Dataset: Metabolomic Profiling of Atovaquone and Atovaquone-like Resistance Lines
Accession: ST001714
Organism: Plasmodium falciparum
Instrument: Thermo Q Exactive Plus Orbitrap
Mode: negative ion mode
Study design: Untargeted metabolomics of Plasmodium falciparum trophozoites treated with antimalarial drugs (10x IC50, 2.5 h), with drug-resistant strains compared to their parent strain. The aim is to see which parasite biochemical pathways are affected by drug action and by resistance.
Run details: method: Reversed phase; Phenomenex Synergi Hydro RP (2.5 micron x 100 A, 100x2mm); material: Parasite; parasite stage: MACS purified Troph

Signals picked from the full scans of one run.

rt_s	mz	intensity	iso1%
917	266.134	3.4e5	-
917	442.093	1.0e5	-
917	618.922	1.0e5	-
917	241.085	9.8e4	-
918	153.015	1.1e5	-
918	349.106	9.9e4	-
919	187.061	3.5e5	11
919	199.098	4.7e5	12
919	289.166	2.3e5	-
919	230.140	1.9e5	-
919	617.585	1.9e5	37
919	415.354	1.7e5	26
919	203.093	1.4e5	-
919	181.087	1.3e5	-
920	205.105	1.6e5	-
920	388.271	2.7e5	21
920	313.130	1.9e5	18
920	411.396	1.7e5	28
921	373.151	2.3e5	19
921	332.208	1.5e5	-
921	374.255	1.5e5	22
922	254.067	6.5e5	12
922	200.129	6.3e5	12
922	194.030	1.0e5	-
923	212.093	1.2e5	-
923	216.124	2.6e5	11
923	113.097	2.5e5	-
923	228.124	2.2e5	-
923	212.166	2.0e5	-
923	266.213	1.9e5	18
923	314.234	1.7e5	-
923	240.124	1.7e5	-
923	173.118	1.1e5	-
923	191.092	1.0e5	-
923	244.192	9.1e4	-
924	288.218	1.2e5	-
924	723.194	1.2e5	-
924	215.056	9.3e4	-
925	651.123	1.0e5	57
925	201.113	9.3e4	-
925	296.187	2.6e5	15
926	316.213	1.8e5	-
926	397.307	1.7e5	25
926	289.093	1.6e5	-
926	214.109	1.5e5	-
926	224.129	3.2e5	13
926	222.150	1.7e5	-
926	203.129	1.5e5	-
926	210.150	1.4e5	-
926	256.156	1.3e5	-
926	173.129	1.3e5	-
926	211.098	1.3e5	-
926	247.155	9.8e4	-
926	258.207	9.4e4	-
927	650.621	1.9e5	30
927	125.097	1.6e5	-
927	117.056	1.0e5	-
927	284.151	9.8e4	-
928	246.171	4.3e5	-
928	228.197	3.1e5	13
928	290.197	2.7e5	-
928	276.199	2.4e5	-
928	171.103	1.7e5	-
928	259.166	1.6e5	16
928	168.067	1.5e5	-
928	299.234	1.2e5	-
928	212.129	1.2e5	-
928	227.093	3.2e5	12
928	392.264	3.1e5	16
928	270.208	3.1e5	18
928	348.257	2.6e5	15
928	298.239	2.0e5	17
928	549.952	1.5e5	-
928	154.087	1.4e5	-
928	182.010	1.3e5	-
928	199.061	9.0e4	-
929	391.267	1.5e5	-
929	179.035	3.1e5	10
929	271.167	1.7e5	16
929	221.139	1.2e5	-
930	231.124	1.2e5	-
931	300.254	4.9e5	21
931	203.110	1.6e5	-
931	254.140	1.6e5	14
931	276.182	1.4e5	-
931	265.127	1.1e5	-
931	270.171	1.0e5	-
931	260.187	3.2e5	13
931	401.339	2.3e5	-
931	577.771	2.0e5	57
931	374.459	1.3e5	-
931	318.246	9.7e4	-
934	257.232	1.4e5	-
935	343.140	7.0e5	18
935	401.182	2.1e5	22
935	584.381	2.0e5	33
935	411.145	1.4e5	-
935	540.281	1.3e5	29
935	512.323	1.2e5	31
935	410.149	1.0e5	14
935	457.245	4.1e5	26
935	385.187	3.4e5	25
935	602.266	2.4e5	-
935	439.159	1.7e5	22
935	595.276	1.2e5	34
936	371.060	4.0e5	21
936	360.130	2.4e5	20
936	443.229	1.4e5	25
936	367.138	1.0e5	16
936	471.224	1.0e5	24
936	323.131	9.1e4	18
936	397.168	4.0e5	-
936	509.747	1.5e5	56
936	474.674	1.5e5	54
936	272.151	1.2e5	17
936	329.172	1.0e5	16
936	396.171	9.8e4	17
938	484.256	1.8e5	26
938	455.229	1.2e5	26
941	272.187	1.1e5	15
943	285.255	1.4e5	19
943	399.323	6.9e5	24
943	385.308	2.7e5	24
943	469.279	1.6e5	21
943	339.302	1.3e5	23
944	761.359	1.7e5	33
944	375.279	1.5e5	20
944	270.208	2.9e5	17
944	300.218	1.0e5	19
947	514.229	1.1e5	52
948	499.413	5.2e5	31
948	415.282	1.9e5	23
948	515.407	1.2e5	29
948	402.287	9.9e4	22
949	374.255	2.0e5	21
949	766.109	1.1e5	24
950	532.187	5.4e5	54
950	455.350	1.4e5	31
950	390.287	1.1e5	-
950	355.261	4.7e5	21
950	259.136	3.0e5	12
951	327.199	4.7e5	17
951	317.092	1.7e5	13
951	326.202	1.2e5	-
951	323.109	1.0e5	15
953	404.266	1.1e5	24
953	301.214	9.3e4	16
953	264.131	1.5e5	-
953	389.303	1.3e5	22
954	445.365	1.1e5	27
955	299.234	1.6e5	-
955	420.297	1.1e5	24
955	265.127	3.1e5	9
956	256.228	2.5e5	19
957	290.198	9.6e4	-
958	517.423	6.5e5	30
960	417.334	9.9e4	-
961	339.145	2.0e5	18
962	446.349	1.4e5	25
964	392.264	1.3e5	16
965	406.281	2.6e5	21
965	808.120	2.3e5	28
965	258.171	1.3e5	-
965	531.402	1.2e5	30
965	403.556	1.0e5	26
965	486.691	9.6e4	49
965	395.286	9.1e4	-
967	359.125	3.2e5	19
967	393.290	2.9e5	-
967	274.203	1.6e5	15
968	355.141	1.3e5	19
968	268.228	3.9e5	18
968	285.255	3.2e5	16
969	345.276	3.4e5	21
969	287.198	2.7e5	15
969	387.287	1.5e5	21
970	656.303	1.2e5	32
972	270.244	1.4e5	18
974	259.166	2.9e5	13
974	658.118	1.2e5	29
976	570.449	1.9e5	36
976	472.303	1.5e5	22
976	440.314	1.3e5	26
977	763.365	2.3e5	36
977	441.298	1.8e5	25
977	339.145	1.5e5	20
977	429.297	1.4e5	26
977	371.256	9.3e4	23
978	294.133	5.5e5	14
978	425.266	4.4e5	25
978	372.240	2.4e5	20
978	317.158	3.7e5	8
979	254.140	1.7e5	13
984	326.198	4.2e5	18
984	302.197	2.1e5	17
984	272.187	1.5e5	16
985	914.389	1.2e5	-
991	324.255	2.4e5	20
991	260.187	1.4e5	14
991	278.176	1.4e5	-
